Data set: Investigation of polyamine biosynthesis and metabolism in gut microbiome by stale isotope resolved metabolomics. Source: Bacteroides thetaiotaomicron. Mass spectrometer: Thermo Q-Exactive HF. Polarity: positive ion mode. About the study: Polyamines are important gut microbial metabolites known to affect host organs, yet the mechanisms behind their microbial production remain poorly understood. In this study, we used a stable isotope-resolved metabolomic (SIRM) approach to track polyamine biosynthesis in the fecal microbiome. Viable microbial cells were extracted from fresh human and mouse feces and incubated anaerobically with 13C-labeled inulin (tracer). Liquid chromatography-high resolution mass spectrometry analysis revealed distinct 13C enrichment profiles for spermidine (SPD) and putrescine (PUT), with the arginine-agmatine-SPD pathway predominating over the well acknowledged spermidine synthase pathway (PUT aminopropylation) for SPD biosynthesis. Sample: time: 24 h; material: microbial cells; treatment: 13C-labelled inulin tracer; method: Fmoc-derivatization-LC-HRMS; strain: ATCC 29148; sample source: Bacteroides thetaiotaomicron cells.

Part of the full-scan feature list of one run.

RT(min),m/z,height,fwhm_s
12.31,441.1887,4.7e6,9
12.31,426.2180,4.4e6,10
12.31,827.4399,1.9e6,7
12.31,299.2582,1.7e6,47
12.31,269.1384,1.2e6,9
12.33,83.0610,5.5e6,4
12.33,99.0558,2.0e6,3
12.33,101.0714,1.4e6,4
12.33,87.0923,1.2e6,4
12.34,446.2753,7.3e5,6
12.35,82.0532,1.8e6,4
12.35,182.0814,1.1e6,4
12.35,360.1592,8.1e5,7
12.35,427.2206,7.6e5,10
12.36,344.3161,1.7e6,9
12.37,113.0713,9.8e5,6
12.38,545.2441,1.4e6,7
12.39,98.5125,4.3e6,15
12.39,207.1592,1.2e6,78
12.40,242.2115,1.6e6,12
12.42,85.0767,4.0e6,2
12.42,528.3321,2.9e6,8
12.42,122.0714,1.3e6,3
12.42,587.3697,9.3e5,4
12.42,493.3513,8.7e5,21
12.43,129.1024,6.6e6,8
12.43,523.2459,4.8e6,9
12.43,337.2009,3.3e6,9
12.43,319.2997,2.5e6,11
12.43,189.1123,1.1e6,10
12.43,149.0962,8.6e5,8
12.43,284.2770,7.8e5,8
12.43,304.8740,7.5e5,5
12.44,199.1694,7.5e6,8
12.44,111.1172,5.1e6,6
12.44,287.2219,8.1e5,8
12.45,133.1013,1.3e6,7
12.46,309.2036,2.0e6,9
12.46,81.0454,1.2e6,3
12.48,91.0548,1.0e6,16
